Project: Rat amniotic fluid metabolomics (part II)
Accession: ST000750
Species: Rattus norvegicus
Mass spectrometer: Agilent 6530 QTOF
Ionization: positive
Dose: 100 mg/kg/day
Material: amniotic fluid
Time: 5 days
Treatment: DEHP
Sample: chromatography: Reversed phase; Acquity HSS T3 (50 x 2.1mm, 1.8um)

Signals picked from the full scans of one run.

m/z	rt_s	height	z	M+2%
194.022	48	1.4e4	-	-
160.131	49	1.2e4	1	-
130.050	51	2.8e5	1	-
152.036	51	1.1e5	1	-
84.044	51	2.6e4	1	-
259.091	51	1.8e4	-	-
174.016	51	1.7e4	-	-
118.085	52	1.5e6	1	1
55.054	52	2.6e4	-	-
140.067	52	2.0e4	-	-
72.080	52	1.1e6	1	-
155.041	52	1.1e4	-	-
189.126	54	1.4e4	-	-
204.120	54	3.1e4	1	-
148.096	54	2.3e4	-	-
248.062	55	1.0e4	1	-
192.157	56	2.3e4	1	-
112.049	56	2.1e4	-	-
250.078	56	1.5e4	1	-
455.186	56	1.2e4	1	-
407.187	56	1.1e4	1	-
158.116	56	2.5e5	1	1
180.097	56	2.9e4	1	-
173.040	56	1.3e4	-	-
337.208	56	1.3e4	1	-
174.992	57	1.4e4	-	-
150.057	58	1.8e6	1	5
133.030	58	2.9e5	1	-
104.052	58	1.7e5	1	5
204.062	58	6.0e4	-	-
166.062	58	1.8e4	-	-
56.049	58	1.7e4	1	-
102.053	58	1.2e4	1	-
159.025	58	1.3e4	1	-
182.199	59	8.2e4	-	-
280.137	59	9.9e3	1	-
154.046	60	2.2e4	-	-
132.074	60	1.1e4	-	-
254.149	60	9.9e3	-	-
215.015	61	9.6e4	1	-
137.044	63	1.5e4	-	-
123.054	65	2.6e5	1	-
172.039	67	2.9e4	1	-
130.050	71	1.3e5	1	-
91.018	71	1.1e4	-	-
152.031	71	2.9e4	-	-
84.044	71	1.3e4	1	-
129.051	72	1.2e5	-	-
132.071	75	9.8e3	-	-
154.046	75	2.4e4	1	-
141.958	76	1.1e4	-	-
147.042	79	1.2e4	1	-
182.080	80	2.3e6	1	1
165.053	80	3.6e5	1	1
136.074	80	1.7e5	1	-
204.061	80	7.2e4	1	-
123.044	80	1.6e4	1	-
228.083	80	1.1e4	-	-
126.064	83	1.0e4	-	-
69.070	87	1.1e4	-	-
402.127	89	3.1e4	1	12
132.102	90	5.7e6	1	1
86.097	90	2.5e6	1	-
432.239	90	2.8e4	1	-
154.084	95	5.6e4	-	-
131.076	101	1.1e5	-	-
215.027	101	1.0e4	-	-
105.529	102	1.4e4	1	3
150.051	102	1.0e4	2	-
154.049	108	4.4e4	-	-
268.104	108	3.4e4	-	-
169.049	108	1.4e4	-	-
153.065	109	4.8e4	-	-
175.048	109	5.5e4	-	-
294.155	110	1.5e4	-	-
137.046	111	1.3e4	-	-
168.063	111	1.2e4	-	-
162.059	112	4.5e5	1	5
182.079	116	1.2e4	-	-
141.959	121	1.8e4	-	-
279.101	123	1.5e4	1	10
169.047	126	1.1e4	-	-
297.102	127	1.9e4	1	8
247.129	129	3.3e4	1	-
209.092	131	1.9e5	1	4
192.066	131	5.1e4	1	-
173.078	136	1.7e4	1	-
367.151	137	3.2e4	1	4
84.960	142	2.4e4	-	-
125.986	142	6.7e4	-	-
279.101	142	1.6e4	1	14
311.089	145	1.2e4	1	-
247.093	149	1.8e4	1	-
250.003	149	1.2e4	-	-
188.033	149	1.1e5	1	-
149.025	149	6.1e4	1	-
166.052	150	6.9e6	1	1
120.048	150	1.5e6	1	-
131.016	150	4.2e4	1	-
534.166	150	4.0e4	1	6
103.023	150	1.5e4	-	-
556.148	150	1.1e4	1	-
210.015	150	1.1e4	1	-
369.080	150	1.0e4	1	-
132.102	160	1.5e4	-	-
141.959	165	1.8e4	-	-
232.154	168	6.4e4	1	2
311.124	169	1.9e4	1	-
202.143	180	1.0e4	1	-
200.072	188	1.2e4	-	-
220.119	197	8.8e5	1	1
242.101	197	6.0e5	1	2
129.537	197	9.9e4	-	-
239.092	197	7.0e4	2	-
150.050	197	5.8e4	2	-
258.067	197	3.3e4	1	4
130.038	197	1.1e4	-	-
461.212	198	2.5e5	1	5
477.177	198	1.0e5	1	5
483.193	198	1.1e4	1	-
157.083	206	4.1e4	1	2
146.117	207	2.0e4	-	-
226.105	211	9.8e3	-	-
132.092	215	9.9e3	-	-
205.098	215	2.2e6	1	43
188.071	215	9.7e5	-	-
189.070	215	4.9e5	1	1
227.080	215	7.2e4	1	39
207.218	215	6.1e4	-	-
409.188	215	5.4e4	1	88
159.091	215	1.5e4	-	-
146.061	215	1.2e4	-	-
413.178	215	9.9e3	1	-
204.124	216	1.9e4	-	-
139.073	224	1.6e4	-	-
215.096	226	1.1e4	1	-
157.084	227	7.5e4	1	2
220.120	232	2.7e5	1	1
242.102	233	1.7e4	1	-
207.110	234	1.4e4	1	-
195.113	248	1.1e4	1	-
217.097	257	9.7e3	1	-
210.044	259	1.3e4	1	-
157.083	261	1.2e4	-	-
147.058	263	1.6e4	1	-
136.074	268	2.6e5	1	-
114.092	268	1.5e5	1	-
249.158	268	3.8e4	1	-
227.175	268	1.7e4	1	-
198.044	268	9.9e3	1	-
298.097	269	3.0e4	1	8
246.170	274	1.7e4	1	-
261.145	275	9.8e4	1	2
210.044	283	2.1e4	-	-
183.099	291	1.5e4	-	-
228.064	295	1.1e4	-	-
295.130	302	5.5e4	1	3
172.977	303	1.2e4	-	-
329.111	305	1.2e4	1	13
84.960	306	4.2e4	1	-
263.127	314	2.9e4	1	3
201.065	316	2.3e4	1	9
121.051	318	9.3e5	1	-
139.062	318	9.0e5	1	1
138.063	319	1.3e4	-	-
120.054	319	1.3e4	-	-
170.028	326	9.8e3	-	-
413.144	339	1.5e4	1	5
379.195	366	1.5e4	1	-
922.010	385	1.6e4	1	4
251.104	389	1.4e4	1	-
197.115	398	1.2e5	1	1
283.134	444	1.1e4	1	-
146.061	464	3.2e4	1	-
168.042	464	2.3e4	1	-
219.100	498	1.4e4	1	5
497.925	501	1.2e4	3	-
182.566	510	7.3e4	2	-
271.081	510	1.2e4	1	-
431.103	510	2.1e4	1	-
427.091	510	1.1e4	1	36
329.140	511	4.6e5	1	3
283.134	511	2.1e5	1	-
311.129	511	2.0e5	1	4
715.274	511	1.7e5	1	12
285.149	511	1.2e5	1	3
369.132	511	1.1e5	1	4
712.264	511	9.4e4	2	-
267.139	511	7.7e4	1	3
539.193	511	7.0e4	2	-
366.124	511	6.6e4	2	-
343.155	511	3.8e4	1	4
239.144	511	3.0e4	1	-
364.176	511	2.9e4	1	-
885.335	511	1.0e4	2	-
299.165	511	9.8e3	1	-
386.637	511	2.9e4	2	-
265.124	511	1.4e4	1	-
203.079	512	1.8e4	2	-
213.566	512	1.4e4	-	-
234.079	512	3.6e4	1	-
212.085	512	1.6e4	-	-
331.155	536	4.0e4	1	4
303.160	536	3.0e4	1	4
235.087	536	1.8e4	2	-
371.148	536	9.8e3	1	4
285.149	536	1.2e4	1	4
471.198	596	2.5e4	1	40
185.115	604	2.8e4	1	-
229.142	614	5.5e4	1	2
229.142	622	4.7e4	1	2
149.060	638	1.2e4	1	-
233.079	639	1.7e5	1	2
211.095	646	1.6e4	1	-
217.048	669	3.5e4	1	2
172.977	804	2.0e4	-	-
225.112	825	1.1e4	1	-
241.142	850	2.2e4	1	-
209.116	850	1.2e4	-	-
236.163	870	1.3e4	-	-
268.189	870	1.7e4	1	-
461.149	872	2.6e4	1	6
208.076	872	2.3e4	2	-
209.117	872	2.3e4	1	-
399.179	872	2.3e5	1	4
377.197	872	1.8e4	1	5
261.110	873	1.7e4	1	-
213.147	878	3.4e4	1	-
315.121	881	1.2e4	1	-
238.178	882	1.7e4	-	-
245.080	900	1.8e4	1	-
158.154	916	1.6e4	1	-
180.136	916	1.5e4	1	-
331.116	948	1.4e4	1	-
266.174	951	3.5e4	1	-
244.191	951	2.3e4	-	-
226.181	951	1.5e4	1	-
245.115	953	9.9e3	1	-
282.205	970	1.3e5	1	2
250.178	970	7.7e4	1	2
228.196	970	6.4e4	1	1
274.274	1022	1.7e4	1	2
333.168	1039	2.9e4	1	-
311.186	1039	1.5e4	1	8
398.242	1040	1.3e4	1	-
273.146	1040	9.9e3	1	-
290.270	1047	1.1e4	1	-
519.330	1074	1.0e4	1	9
239.162	1079	5.6e4	1	2
239.162	1089	1.8e4	1	-
337.106	1091	9.5e5	1	3
651.221	1091	3.6e4	1	10
177.039	1091	1.7e4	2	-
149.060	1092	8.9e4	1	-
197.553	1092	2.8e4	2	-
315.124	1092	1.9e4	1	-
399.077	1092	1.4e4	1	-
616.177	1098	2.6e4	1	9
617.179	1098	1.1e4	1	-
238.112	1103	1.2e4	1	-
296.220	1122	1.6e4	1	-
373.164	1129	1.6e4	1	6
191.179	1131	1.3e4	1	-
249.183	1132	3.9e4	1	4
209.190	1132	1.3e4	-	-
311.155	1132	1.2e4	1	-
144.586	1132	1.2e4	1	-
223.205	1132	1.1e4	1	-
519.330	1136	1.3e4	1	9
249.183	1147	4.3e4	1	4
311.155	1147	1.4e4	1	-
191.179	1147	1.3e4	1	-
209.190	1147	1.3e4	1	-
144.586	1147	1.3e4	-	-
223.206	1147	1.2e4	1	-
331.189	1163	1.9e4	1	6
158.998	1165	1.4e4	-	-
273.183	1172	1.3e4	1	-
503.335	1173	4.7e4	1	7
445.332	1173	4.5e4	1	7
565.305	1173	1.7e4	1	9
331.189	1177	3.9e4	1	5
291.196	1177	1.5e4	1	-
235.169	1183	2.6e4	1	-
179.588	1190	1.2e4	2	-
252.128	1191	1.2e4	-	-
301.180	1192	1.0e4	2	-
481.354	1193	3.6e5	1	6
503.336	1193	2.2e5	1	6
983.682	1193	1.1e5	1	22
565.306	1193	9.0e4	1	8
606.333	1193	4.7e4	1	10
597.332	1193	1.0e4	1	16
399.179	1204	5.7e4	1	5
377.197	1204	1.3e4	1	-
249.185	1205	1.2e4	1	8
365.137	1205	3.4e4	1	4
365.137	1230	2.3e5	1	3
163.075	1230	2.1e4	1	-
300.290	1233	1.1e4	1	4
355.227	1235	1.4e4	1	-
289.155	1236	1.1e4	1	-
301.142	1241	1.6e5	1	2
279.161	1241	1.8e4	1	-
289.155	1244	1.4e4	1	-
335.126	1246	1.8e5	1	3
313.144	1246	1.5e4	1	-
279.161	1250	1.9e4	1	-
205.086	1250	1.0e4	1	-
301.142	1251	2.0e5	1	2
293.209	1268	1.6e4	1	15
281.213	1273	1.1e4	1	-
295.224	1282	1.4e4	1	-
269.209	1282	7.1e4	1	3
421.233	1286	9.2e4	1	4
399.251	1286	1.7e4	1	8
313.234	1289	1.7e4	1	-
293.208	1289	1.1e4	1	-
315.192	1291	2.2e4	1	-
253.631	1294	3.6e4	2	-
468.309	1294	3.6e4	1	6
315.161	1294	3.0e4	-	-
490.291	1294	1.6e4	1	-
309.204	1303	1.6e6	1	2
199.169	1303	9.6e4	1	-
111.117	1303	8.5e4	1	-
371.175	1303	5.5e4	1	-
595.418	1303	4.3e4	1	-
183.602	1303	2.7e4	2	-
256.086	1303	2.7e4	1	-
215.059	1303	2.5e4	1	-
69.070	1303	2.0e4	-	-
287.221	1303	1.9e4	1	-
304.248	1303	1.4e4	-	-
332.280	1303	1.3e4	1	-
325.179	1303	1.3e4	-	-
204.115	1303	1.1e4	2	-
318.265	1303	9.8e3	-	-
306.198	1303	1.4e4	2	-
369.384	1304	9.8e3	-	-
280.159	1306	3.7e4	-	-
239.133	1306	1.4e4	1	-
339.160	1306	1.2e4	1	-
400.380	1307	1.0e4	1	-
337.242	1308	9.8e3	-	-
266.640	1310	5.0e4	2	-
494.324	1310	4.9e4	1	-
516.306	1310	2.5e4	1	-
609.340	1314	6.5e4	1	8
283.229	1315	1.1e4	-	-
520.340	1317	2.7e4	1	7
341.266	1317	1.4e4	1	-
542.322	1317	1.3e4	1	-
279.647	1318	2.1e4	2	-
544.341	1319	6.8e4	1	8
291.648	1319	6.6e4	2	-
566.323	1319	4.2e4	1	-
385.293	1320	1.4e5	1	4
502.294	1320	2.1e4	1	-
363.310	1320	9.9e3	1	-
526.294	1320	2.3e4	1	-
270.624	1320	1.6e4	2	-
282.625	1321	1.8e4	1	-
424.364	1321	1.3e4	1	-
429.321	1322	4.8e5	1	4
223.146	1322	2.6e4	2	-
491.291	1322	2.3e4	1	7
407.337	1322	2.2e4	1	7
281.248	1322	1.4e4	1	-
321.241	1323	7.1e4	1	-
473.347	1323	4.3e5	1	5
245.160	1323	3.9e4	2	-
535.316	1323	3.1e4	1	8
468.390	1323	2.5e4	1	-
307.231	1323	1.2e4	1	-
451.363	1324	2.6e4	1	7
267.173	1324	2.2e4	2	-
495.390	1324	1.3e4	1	-
517.372	1325	2.2e5	1	5
279.648	1325	1.1e5	2	-
512.416	1325	2.0e4	1	-
579.341	1325	1.7e4	1	-
520.341	1325	2.0e5	1	6
542.321	1325	1.7e5	1	-
551.313	1325	3.9e4	2	-
104.107	1325	2.3e4	1	-
288.634	1325	1.1e4	-	-
539.315	1325	1.1e4	2	-
544.341	1326	5.4e5	1	6
566.323	1326	4.3e5	1	17
291.648	1326	2.6e5	2	-
561.398	1326	8.7e4	1	-
563.314	1326	5.3e4	2	-
303.647	1326	2.7e4	2	-
300.634	1326	2.5e4	2	-
628.292	1326	1.6e4	1	12
299.634	1326	1.6e4	2	-
575.312	1326	1.2e4	2	-
289.183	1326	1.1e4	2	-
301.632	1326	1.1e4	2	-
